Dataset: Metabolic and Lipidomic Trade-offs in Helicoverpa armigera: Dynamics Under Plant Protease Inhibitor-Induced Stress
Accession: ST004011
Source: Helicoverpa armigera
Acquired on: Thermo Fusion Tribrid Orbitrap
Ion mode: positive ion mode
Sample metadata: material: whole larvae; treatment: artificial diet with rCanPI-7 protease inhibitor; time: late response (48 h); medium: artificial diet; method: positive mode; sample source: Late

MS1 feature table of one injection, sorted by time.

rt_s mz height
743 804.628 9.0e4
745 632.560 5.2e5
745 597.486 5.0e5
745 822.598 4.9e5
745 650.572 4.4e5
745 659.484 4.4e5
745 912.501 4.3e5
745 571.470 3.6e5
745 598.489 3.5e5
745 1155.048 3.2e5
745 768.591 2.9e5
745 614.549 2.9e5
745 602.549 2.5e5
745 644.559 2.2e5
745 243.211 1.6e5
745 774.541 1.0e5
745 355.284 9.1e4
745 295.263 9.1e4
746 693.565 5.0e5
746 261.221 4.5e5
746 569.515 2.7e5
746 607.470 2.1e5
746 794.668 1.2e5
746 511.472 9.9e4
748 562.556 8.6e5
748 1181.064 7.1e5
748 633.486 6.1e5
748 685.499 4.8e5
748 566.514 4.2e5
748 429.373 3.1e5
748 679.431 2.5e5
748 944.755 1.4e5
748 445.368 1.2e5
748 613.594 9.9e4
750 480.514 7.0e5
750 684.204 4.7e5
750 756.558 2.3e5
752 856.683 3.6e5
752 639.544 3.0e5
752 800.662 2.1e5
